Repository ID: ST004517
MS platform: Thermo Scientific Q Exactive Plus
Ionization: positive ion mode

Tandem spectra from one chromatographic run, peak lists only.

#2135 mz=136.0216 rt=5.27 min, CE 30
#m/z, rel_int
78.612, 32
90.524, 33
100.736, 32
112.686, 32
120.143, 40
130.856, 36
136.022, 100

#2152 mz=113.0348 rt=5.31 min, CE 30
#m/z, rel_int
56.574, 80
69.164, 94
70.597, 100
84.595, 95

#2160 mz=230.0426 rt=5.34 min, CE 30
#m/z, rel_int
60.038, 6
72.081, 12
158.097, 10
166.170, 7
218.194, 6
230.043, 100

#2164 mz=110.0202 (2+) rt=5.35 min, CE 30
#m/z, rel_int
57.689, 24
63.252, 25
65.651, 21
68.575, 100
69.073, 22
73.628, 25
97.426, 57
98.720, 23
112.262, 25
148.241, 24
161.350, 24
177.421, 31
194.642, 25

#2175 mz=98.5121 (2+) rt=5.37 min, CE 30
#m/z, rel_int
53.039, 7
55.055, 16
57.935, 23
68.640, 22
70.066, 10
71.050, 16
72.755, 7
72.938, 16
79.055, 26
81.070, 100
87.004, 35
88.004, 11
96.009, 9
97.010, 7
113.964, 25
115.964, 10
131.974, 13
161.463, 7

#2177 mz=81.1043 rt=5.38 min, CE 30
#m/z, rel_int
53.039, 8
56.965, 7
65.994, 4
79.055, 18
81.104, 100

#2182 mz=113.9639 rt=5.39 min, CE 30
#m/z, rel_int
51.895, 63
52.144, 100
58.676, 72
62.773, 65
67.467, 78
70.332, 77
77.316, 79
83.387, 59
87.113, 65
102.595, 60
105.533, 65

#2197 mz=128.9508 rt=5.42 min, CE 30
#m/z, rel_int
62.081, 77
63.079, 76
70.596, 100
78.651, 75
93.957, 83
97.423, 98
103.586, 88
112.789, 87

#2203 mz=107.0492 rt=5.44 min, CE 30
#m/z, rel_int
65.216, 70
65.724, 70
68.660, 70
72.431, 86
77.027, 76
97.423, 100

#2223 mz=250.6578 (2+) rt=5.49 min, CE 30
#m/z, rel_int
59.050, 39
69.035, 10
69.039, 8
70.066, 81
84.045, 13
84.081, 24
86.097, 33
98.060, 17
98.984, 83
100.039, 7
114.091, 7
116.070, 100
117.074, 7
117.091, 7
129.102, 69
168.102, 8
242.186, 11
254.150, 10

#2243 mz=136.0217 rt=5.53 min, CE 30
#m/z, rel_int
62.296, 29
69.772, 70
70.812, 35
73.616, 33
78.990, 38
83.205, 32
97.424, 55
109.784, 32
121.836, 33
136.022, 100

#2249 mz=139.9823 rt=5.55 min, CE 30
#m/z, rel_int
50.660, 22
69.691, 24
69.990, 42
116.966, 100
139.982, 33

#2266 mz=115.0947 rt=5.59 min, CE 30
#m/z, rel_int
55.020, 49
55.790, 45
56.844, 46
69.979, 100
91.822, 44

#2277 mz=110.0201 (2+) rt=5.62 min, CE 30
#m/z, rel_int
59.915, 53
69.417, 100
74.645, 45
97.422, 60
97.427, 76
113.266, 48
171.495, 55

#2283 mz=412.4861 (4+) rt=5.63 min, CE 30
#m/z, rel_int
119.082, 11
120.081, 100
121.084, 9
129.102, 32
191.118, 49
217.119, 30
219.113, 11
407.983, 29
408.233, 33
408.486, 16
412.487, 10
476.944, 99
477.279, 74
477.613, 34
519.965, 9
520.298, 11
525.966, 18
526.297, 23

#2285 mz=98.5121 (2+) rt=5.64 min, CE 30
#m/z, rel_int
55.055, 14
56.050, 7
57.034, 10
57.935, 16
68.641, 21
70.066, 9
71.050, 14
72.938, 21
79.055, 28
81.070, 100
85.501, 7
87.004, 40
88.004, 13
90.948, 8
106.016, 7
113.964, 25
115.964, 9
131.974, 18

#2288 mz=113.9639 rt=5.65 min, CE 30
#m/z, rel_int
50.521, 89
63.278, 100
66.425, 91
72.886, 90

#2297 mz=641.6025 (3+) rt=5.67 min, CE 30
#m/z, rel_int
159.092, 13
187.108, 16
438.174, 6
466.167, 5
632.270, 7
641.603, 100
850.346, 6
862.836, 8
863.332, 6
863.837, 6
868.854, 9
869.352, 6
875.324, 10
903.857, 6
904.361, 6
912.367, 29
912.866, 26
913.370, 11

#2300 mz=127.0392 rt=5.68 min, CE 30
#m/z, rel_int
51.052, 25
65.263, 22
65.621, 20
68.516, 100
97.422, 41
97.428, 39
99.984, 22
101.523, 23
113.348, 21
118.204, 23
124.101, 26

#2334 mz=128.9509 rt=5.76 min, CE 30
#m/z, rel_int
69.621, 100
77.971, 53
86.356, 54
97.425, 84
122.033, 48

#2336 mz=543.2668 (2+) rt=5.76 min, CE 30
#m/z, rel_int
97.425, 26
110.071, 22
155.722, 8
207.698, 8
279.134, 100
377.819, 8
499.354, 8
696.438, 10
807.399, 43
808.392, 14
975.564, 9

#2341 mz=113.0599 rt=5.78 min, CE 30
#m/z, rel_int
66.142, 100
82.078, 80

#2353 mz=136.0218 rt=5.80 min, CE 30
#m/z, rel_int
60.788, 31
66.342, 35
70.266, 50
113.171, 31
136.021, 100

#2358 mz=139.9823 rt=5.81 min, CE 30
#m/z, rel_int
51.591, 19
54.578, 18
56.543, 19
63.763, 17
68.253, 100
93.691, 19
97.426, 56
116.966, 79
130.495, 19
139.982, 28

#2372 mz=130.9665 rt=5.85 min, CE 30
#m/z, rel_int
72.938, 96
94.051, 100
108.134, 95
111.017, 92

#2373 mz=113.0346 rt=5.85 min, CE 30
#m/z, rel_int
65.208, 100
70.599, 99
78.235, 94
79.972, 96
82.592, 95
87.012, 98

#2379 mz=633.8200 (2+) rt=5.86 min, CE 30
#m/z, rel_int
110.071, 21
159.077, 14
183.149, 6
187.072, 16
187.108, 100
188.112, 6
211.145, 4
288.156, 5
300.155, 13
371.194, 5
615.813, 8
633.816, 6
896.452, 6
967.481, 8
1062.512, 6
1063.512, 4
1080.531, 25
1081.538, 8

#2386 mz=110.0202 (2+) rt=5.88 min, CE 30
#m/z, rel_int
60.142, 86
63.534, 74
87.445, 86
135.136, 79
184.254, 100

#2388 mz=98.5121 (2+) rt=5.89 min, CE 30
#m/z, rel_int
55.055, 14
57.935, 13
70.018, 10
70.065, 12
71.050, 15
72.937, 17
79.055, 22
81.070, 100
87.004, 37
88.005, 9
90.947, 11
96.009, 9
97.010, 8
113.964, 24
115.964, 8
116.972, 7
116.995, 7
131.974, 20

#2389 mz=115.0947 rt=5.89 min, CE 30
#m/z, rel_int
50.695, 97
70.749, 89
100.136, 100
108.577, 97
